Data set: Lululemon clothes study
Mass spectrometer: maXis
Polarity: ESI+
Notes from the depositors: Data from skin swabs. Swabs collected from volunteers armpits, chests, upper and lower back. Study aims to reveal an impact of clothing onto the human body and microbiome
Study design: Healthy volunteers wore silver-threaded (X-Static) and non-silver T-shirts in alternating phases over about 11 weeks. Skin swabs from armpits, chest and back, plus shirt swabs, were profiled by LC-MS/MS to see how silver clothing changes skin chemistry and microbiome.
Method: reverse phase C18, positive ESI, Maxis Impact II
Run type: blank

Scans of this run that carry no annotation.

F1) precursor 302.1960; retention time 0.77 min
302.1964 100
236.0766 31
286.2096 29
102.0922 28
129.0551 27
183.0621 25
145.0523 25
169.0522 25
215.1435 25
267.1390 22
157.0890 20
202.8911 20
248.1200 20
101.9988 19
231.0548 17
273.0497 16
284.1078 16
123.1162 15
192.8769 15
237.0384 15
126.0592 15
247.0828 11

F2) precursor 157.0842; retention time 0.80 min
157.0818 100
141.1019 27
141.0568 23
95.0867 21
113.0587 21
116.9681 20
137.0063 17
111.0803 16
116.9897 16
85.0638 15
97.0306 15
135.9686 12

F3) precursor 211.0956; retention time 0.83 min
149.0598 100
211.0918 87
171.0727 36
195.0319 34
151.0088 24
109.0661 23
105.0392 22
169.1196 20
189.0872 19
150.0657 17
82.0240 16
209.2518 15
165.1112 13
192.0232 13
195.0708 13
191.0586 10
203.0557 8

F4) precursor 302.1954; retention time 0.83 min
157.0830 100
102.0913 64
137.0598 45
151.0431 40
124.1237 38
123.1194 36
209.1104 35
179.0668 33
177.0551 31
221.0756 31
184.1631 30
267.1618 30
300.1345 30
202.1090 28
169.0419 27
219.0549 27
144.0622 26
257.0578 26
162.0751 24
249.0180 23
187.0771 22
125.1219 21
285.0418 17
167.1133 13

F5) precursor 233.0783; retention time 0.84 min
233.0816 100
99.0456 30
215.0934 19
173.0813 19
217.1780 19
217.1428 18
135.0780 18
156.0546 16
199.0934 15
90.9685 15
197.0810 15
215.0671 15
171.1062 14
179.1063 14
143.0621 14
131.0716 13
176.0651 13
151.0330 12
201.9218 12
216.0964 11
204.9782 10
217.1041 9
94.0638 7

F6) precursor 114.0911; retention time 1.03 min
114.0916 100
97.0699 25

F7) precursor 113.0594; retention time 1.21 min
113.0595 100
85.0783 16

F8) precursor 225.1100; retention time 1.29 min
114.0913 100
225.1124 52
167.0767 30
209.0726 22
207.0972 20
209.1906 20
179.0688 17
209.0495 16
113.0595 15
124.0878 15
185.0392 15
127.0760 14
141.1840 13
191.1103 11
209.1244 11
208.9229 10

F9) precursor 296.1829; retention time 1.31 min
183.0998 100
184.1016 30
181.0859 30
229.1150 28
114.0901 25
201.1358 25
193.0535 23
97.0618 23
211.0701 19
267.0570 19
179.1143 18
205.0808 18
176.1046 15
164.0455 15
285.0276 14
182.0822 12
257.2328 11
265.2539 9
179.9922 9
279.1376 9
184.2330 6

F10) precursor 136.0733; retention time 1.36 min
136.0725 100
119.0555 25

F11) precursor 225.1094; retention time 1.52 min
114.0896 100
207.1506 52
225.1084 51
127.1097 33
209.1543 25
207.1878 24
137.1130 23
145.1033 20
93.0697 19
203.0040 19
97.9663 15
198.0829 14
207.0617 14
189.1387 12
111.1260 8
191.1020 8

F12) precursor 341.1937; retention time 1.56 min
181.0820 100
183.0978 57
163.0745 25
184.1331 25
271.1276 24
227.1360 22
211.9362 20
115.0973 19
181.0600 19
221.1078 19
283.1314 17
314.1247 17
107.0125 16
184.1009 15
182.1012 14
179.0691 13
279.2310 13
213.1091 10
325.3197 10

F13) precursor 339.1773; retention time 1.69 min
181.0845 100
181.1140 12
183.0983 12
182.0502 11
197.0755 10
337.1033 10
181.0485 9
249.0334 9
269.0723 8
337.2739 8
324.1392 7
148.1129 7
167.0491 7
181.0570 7
337.1605 5
329.2143 3

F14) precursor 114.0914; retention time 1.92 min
114.0912 100
97.0681 8

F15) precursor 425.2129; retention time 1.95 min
223.0944 100
225.1104 74
291.0854 72
224.0950 22
139.0383 21
123.0466 17
165.0552 13
292.0858 13
293.0844 8
227.1214 7
147.0462 6
352.9597 6
183.0909 6
104.1094 6
243.0612 6
117.0866 5
179.0677 5
226.1028 5
291.1404 5
201.0007 5
207.0670 5
227.0807 5
415.0847 5
130.0093 5
281.1449 5
181.0496 4
184.0757 4
213.0223 4
97.0286 4
151.0333 4
269.0302 4
101.0597 4
127.0427 4
183.0954 4
205.0613 4
226.1380 4

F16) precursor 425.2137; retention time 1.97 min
223.0937 100
225.1087 87
291.0871 62
224.0965 28
292.0922 24
123.0420 20
139.0384 17
227.0909 15
165.0559 13
226.1133 11
159.0895 10
124.0615 9
293.0964 9
147.0435 8
151.0405 8
164.1069 8
166.0567 8
227.1243 8
117.0929 8
119.0507 7
249.1152 7
294.1201 7
140.0443 7
180.9931 7
163.0377 7
213.1064 7
267.1193 7
181.0333 7
228.0976 7
207.1082 7
184.0684 6
273.0807 6
128.0457 6
207.0613 6
293.1543 6
187.1015 6

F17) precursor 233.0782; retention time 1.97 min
233.0760 100
111.0780 30
143.0527 25
203.1435 24
217.1019 23
188.0971 21
160.0807 20
197.1175 20
215.1390 20
88.0371 19
215.0820 18
151.0748 11

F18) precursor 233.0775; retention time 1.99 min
233.0759 100
198.1252 20
127.0762 18
211.0268 18
227.0609 17
199.1272 16
189.1417 14
165.0495 12
207.0907 10

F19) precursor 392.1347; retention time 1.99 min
303.0832 100
193.0854 36
223.0907 26
290.0390 23
177.0495 22
203.0667 21
308.1670 21
375.1046 21
169.1037 19
196.9943 19
223.0486 19
225.1116 19
384.0945 19
193.0525 19
197.0782 18
224.0670 18
250.1281 18
306.0974 18
173.0629 17
207.0592 17
295.0427 17
304.0912 17
329.1527 17
123.0396 17
164.0813 17
181.0520 17
233.0536 17
323.1538 17
239.0597 16
194.0843 15
239.9751 15
175.0281 15
175.0782 15
347.0390 15
163.0727 14
227.0849 14

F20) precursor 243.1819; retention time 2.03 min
243.1834 100
102.0910 75
123.1170 44
124.1203 14
184.1640 13
156.1465 10
103.0935 8
99.0455 8
199.0174 8
107.0895 7
167.1051 7
225.0277 7
184.1951 7
95.0844 6
119.0380 6
197.1200 6
128.1098 6
201.1075 6
97.0657 6
183.1344 6
241.1413 6
167.0716 5
189.1333 5
207.1163 5
165.0853 5
208.9949 5
127.1097 4
109.0616 4
141.1155 4
179.8907 4
116.0692 4
147.1158 4
102.0588 3

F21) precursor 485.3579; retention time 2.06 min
485.3580 100
283.1531 54
223.0898 34
291.0814 32
411.1618 25
323.1540 23
377.1132 23
199.0570 22
297.0508 20
254.1442 20
147.0412 18
225.1061 18
240.1172 18
255.1262 18
283.1182 18
284.1541 18
303.0912 18
226.0748 17
257.1341 17
141.0447 16
189.1281 16
239.1276 15
282.1438 15
289.0023 15
396.1147 15
225.0699 15
265.1050 15
311.1003 15
285.1658 14
268.1291 13
281.1312 13
325.1259 13
344.3695 13
368.0874 13
412.1194 13
268.1552 13

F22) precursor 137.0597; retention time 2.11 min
137.0613 100
81.0601 25

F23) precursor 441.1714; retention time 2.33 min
441.1742 100
251.1258 40
127.0360 34
259.0775 32
128.1180 26
257.0610 26
218.1304 25
228.1008 24
233.0800 24
271.0735 24
289.0689 24
304.1465 24
252.1579 22
177.0578 22
192.0370 22
283.0146 22
417.0996 22
127.1101 21
353.1431 21
379.1313 21
179.0721 20
283.1621 20
241.0967 19
195.0708 18
231.1881 18
253.1297 18
279.1284 18
193.0872 18
215.1290 18
259.2208 18
361.1329 18
411.0575 18
281.1237 17
201.1476 16
224.0913 16
291.1633 16

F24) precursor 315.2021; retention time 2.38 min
315.2060 100
149.0607 49
175.1177 43
112.0857 39
237.1549 35
113.0613 34
224.0674 32
297.1497 32
204.0871 31
170.0877 31
265.1539 28
209.0790 28
163.0399 27
205.0869 27
227.0913 27
159.0821 26
236.1684 26
296.0977 26
299.1485 26
141.0886 25
202.1061 25
256.1568 25
153.0197 24
219.1433 24
243.1263 24
245.1208 24
207.0996 24
246.1258 24
261.0934 24
267.0901 24
298.1986 24
237.1211 23
261.1255 23
135.1246 22
139.0276 22
102.0873 21

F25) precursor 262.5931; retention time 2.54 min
199.0930 100
247.1315 75
111.0445 61
206.0720 60
161.0574 59
193.0934 59
229.0913 57
173.1287 55
181.0816 53
161.0978 52
232.0852 51
207.1340 47
211.1110 45
143.1028 43
159.1122 43
260.0876 43
113.0619 41
158.9992 41
95.0827 40
99.0438 40
116.1059 40
210.1587 40
251.0869 40
111.0802 39
123.0698 37
146.0481 37
163.1136 37
175.0442 37
182.0611 37
201.0741 37
204.1497 37
225.1149 37
243.1201 37
186.1032 36
187.1125 36
227.1633 36

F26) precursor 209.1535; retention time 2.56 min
153.0930 100
105.0332 97
167.1440 95
191.1448 90
149.0589 88
121.1004 87
119.0850 85
93.0745 83
99.0785 80
123.0808 80
123.1205 72
129.0541 72
166.1183 68
191.1120 65
109.1097 63
149.1292 63
99.0452 62
132.0906 58
151.1138 58
189.0433 58
155.1083 57
178.0952 57
193.1195 57
91.0522 55
133.0996 55
149.0888 53
87.0477 52
95.0516 52
125.0550 52
135.0828 50
163.1161 47
139.1144 43
169.1168 43
173.1340 42
122.1018 40
123.0609 40

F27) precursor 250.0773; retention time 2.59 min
250.0738 100
182.9963 44
193.0608 42
189.0925 33
185.0342 28
116.0265 25
231.0970 25
85.0636 23
137.0294 23
211.0935 23
93.0680 21
107.0504 20
193.0067 20
220.0226 20
109.0992 19
238.0203 19
117.1037 19
233.0477 19
98.9763 18
107.0909 18
232.1487 18
97.0266 17
223.0934 15
109.0264 14
193.0869 13
217.1431 13
221.0487 13
97.0619 12
123.0719 12
231.1394 12
180.8913 12
216.1288 11
233.1176 10
204.9413 10
241.1026 8

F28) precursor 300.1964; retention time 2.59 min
245.1160 100
149.0595 89
203.0691 84
173.0974 66
202.1075 54
191.1074 39
193.1379 35
263.1263 35
150.0621 34
187.0744 33
175.1047 30
145.0684 28
177.0946 28
146.0720 25
147.0774 25
135.1198 23
281.1157 23
81.0672 23
125.0482 23
185.0595 23
123.0829 22
227.1091 22
223.1053 21
131.0193 21
239.1338 21
283.8625 21
123.1170 20
176.0916 20
201.0883 20
233.1188 20
244.1612 20
137.0247 19
155.0959 19
195.0775 19
101.0235 19
168.1338 19

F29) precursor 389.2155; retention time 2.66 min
258.1376 100
209.1562 51
219.1002 46
135.1178 38
259.1350 33
95.0362 26
227.1766 26
107.0498 24
192.0813 24
167.0747 23
371.1805 21
225.1181 21
136.0453 20
186.0327 20
249.1596 20
299.1074 20
130.1548 19
220.1010 19
171.1197 18
217.0084 18
219.9579 18
225.1420 18
351.0768 18
127.1124 17
152.0410 17
174.0706 17
153.0938 16
178.0742 16
199.1445 16
201.0602 16
295.0947 16
339.1864 16
357.1854 16
191.1454 16
194.0848 16
315.2347 16

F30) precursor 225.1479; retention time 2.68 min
99.0447 100
209.1548 55
225.1454 52
111.0759 43
100.0471 38
127.0740 36
207.0679 34
191.1437 31
207.1376 30
189.0952 29
141.0863 24
127.1257 22
168.0231 22
100.0690 22
107.0909 22
109.0627 22
113.0512 22
123.0804 22
153.0924 22
121.1014 21
209.1191 21
221.0487 21
125.0913 20
151.0894 20
139.0768 20
95.0515 19
128.1155 19
173.1286 19
109.1016 18
127.1032 18
147.0798 18
164.0814 17
165.1251 17
223.1827 17
149.0974 16
151.1088 16

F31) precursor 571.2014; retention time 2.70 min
181.0484 100
343.1021 17
182.0541 12
325.1615 11
319.1194 11
289.1110 10
241.0697 10
199.0591 9
253.1051 9
295.1128 9
183.0580 8
338.1241 8
268.1599 7
267.1535 7
153.0884 6
344.0990 6
400.1355 6
130.0430 6
167.0779 6
210.1048 6
266.0920 6
283.0816 6
200.0703 5
239.0195 5
268.0896 5
499.1562 5
166.9095 5
167.0562 5
243.0714 5
368.1633 5
207.1307 5
287.2071 5
339.1743 5
378.1350 5
171.0514 5
295.1394 5

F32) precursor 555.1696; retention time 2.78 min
181.0490 100
552.3132 34
343.1021 30
182.0530 21
295.1542 20
219.0978 19
295.1164 16
199.0575 15
553.3157 14
213.0832 13
137.0248 12
143.0981 12
241.1677 12
225.1089 12
297.1334 11
377.6706 11
288.1771 11
200.0643 11
209.1077 11
311.1519 11
355.1817 11
369.1736 11
421.0620 10
169.1169 10
226.1529 10
279.1182 10
325.1645 10
339.1802 10
165.0497 10
267.1554 10
304.1706 10
307.0777 10
344.1125 10
469.1733 10
193.0483 9
223.0965 9

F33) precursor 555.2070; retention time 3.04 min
181.0489 100
199.0594 47
343.1068 40
285.1234 37
167.0540 29
167.0705 28
321.1320 28
323.1371 28
212.1047 27
291.1205 25
219.1007 25
301.0978 24
488.5169 23
266.1504 22
207.0996 21
387.1024 21
154.0957 20
395.2397 20
142.0257 20
181.0180 20
183.1040 19
187.0771 19
231.0760 19
295.1888 19
304.1221 19
351.1064 19
405.1953 19
452.1750 19
89.0698 18
213.1850 18
219.0195 18
110.0708 18
172.0508 18
281.1334 18
137.1321 17
268.1392 17

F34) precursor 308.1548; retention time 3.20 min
113.0579 100
288.0828 45
181.0470 41
85.0693 38
213.1242 38
153.0889 37
129.0552 36
117.0920 35
167.1031 35
187.1154 33
290.0703 33
121.1050 32
178.1301 32
225.1062 32
114.0658 31
221.0847 31
291.1431 31
175.0959 30
291.1898 30
123.0456 29
191.0918 29
203.1127 29
229.0645 29
271.1707 29
272.1918 29
289.1688 29
93.0720 28
97.0307 28
109.0662 28
169.0886 28
213.0864 28
222.1579 28
273.1586 28
281.1685 28
114.0488 27
127.0743 27

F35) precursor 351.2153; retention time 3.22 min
351.2111 100
349.1604 44
333.1711 37
349.1963 35
267.0953 30
293.1719 30
251.1720 29
257.0576 27
298.1778 26
109.0639 24
137.1367 24
115.1102 23
161.0941 23
307.1021 23
331.1904 23
150.1046 22
155.1059 22
237.0750 22
151.0699 21
169.1272 21
295.0909 21
304.0386 21
153.0949 21
157.0989 21
211.0878 21
337.1385 21
99.0814 20
141.0921 20
152.0432 20
176.9543 20
178.0527 20
231.0305 20
303.1087 20
113.0682 19
127.1167 19
175.1311 19

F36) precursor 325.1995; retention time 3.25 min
325.1981 100
307.1931 22
209.1543 20
143.1074 19
291.1896 16
323.1819 16
161.0926 12
125.0969 11
99.0674 11
229.1302 11
243.1570 11
127.0728 11
191.1329 11
107.0846 10
195.0816 10
316.1363 10
123.0453 9
123.0715 9
149.0596 9
153.1057 9
133.1018 9
171.0985 9
263.1597 9
165.0918 9
289.1309 9
309.1648 9
101.0575 8
152.0455 8
152.1217 8
185.1154 8
213.1673 8
273.1678 8
279.1685 8
112.0919 8
133.0582 8
156.1093 8

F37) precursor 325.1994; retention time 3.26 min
325.1996 100
163.0616 12
295.1343 9
137.0595 9
163.0816 9
309.1761 9
109.0649 8
308.2024 8
85.0563 7
115.0675 7
181.0521 7
173.1104 7
187.0634 7
307.1021 7
151.1140 7
99.0464 7
174.1259 7
287.0389 7
307.1475 7
111.0801 6
129.0912 6
159.1122 6
228.1127 6
323.1752 6
149.1107 6
287.1604 6
95.0866 6
133.0628 6
218.1597 6
165.0770 6
145.0294 6
166.8327 6
235.1292 6
119.0839 5
124.0815 5
147.1137 5

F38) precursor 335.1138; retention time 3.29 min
230.0703 100
105.0332 38
197.0160 23
249.0392 18
299.1874 17
106.0350 16
215.0244 16
179.0007 14
160.9929 13
225.0629 13
197.0532 13
149.0986 9
232.0639 9
177.0469 9
333.1656 8
317.1429 8
141.0352 8
97.0658 7
109.0701 7
193.0897 7
286.0638 7
207.0538 7
316.1577 7
221.1553 7
245.1611 7
291.1561 7
299.2343 7
90.9914 7
145.0850 7
161.9963 7
163.0324 7
231.0342 7
231.0697 7
273.1826 7
219.0163 6
227.8269 6

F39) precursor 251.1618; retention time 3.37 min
251.1601 100
125.0598 19
99.0440 18
222.1017 18
85.1043 16
241.1559 16
249.1410 14
123.0811 14
127.1125 14
193.1262 14
230.1088 14
121.0656 13
95.0848 13
246.1575 13
159.1226 12
233.1609 12
164.1125 12
153.0496 11
165.0936 11
191.1415 11
196.0375 11
117.0932 10
175.0736 10
191.1084 10
131.0813 9
177.0819 9
91.0562 9
141.0901 9
169.1173 9
235.1705 9
169.0681 8
195.1045 8
208.1014 8
111.0804 7
194.1904 7
185.1187 6

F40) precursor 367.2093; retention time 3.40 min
367.2108 100
365.1944 27
251.1261 21
252.1313 16
309.1704 13
167.0670 11
291.1584 11
293.1335 10
234.1248 10
233.1151 8
160.0810 7
365.0950 7
183.1046 7
222.1252 7
117.1017 6
125.0975 6
148.1229 6
99.0796 6
177.0863 6
239.0927 6
127.0653 6
246.1198 6
255.0631 6
315.1606 6
118.0843 6
175.0444 6
211.0997 6
168.0724 5
178.1301 5
230.0753 5
273.1411 5
353.1172 5
306.2257 5
175.1129 5
191.1083 5
193.0790 5
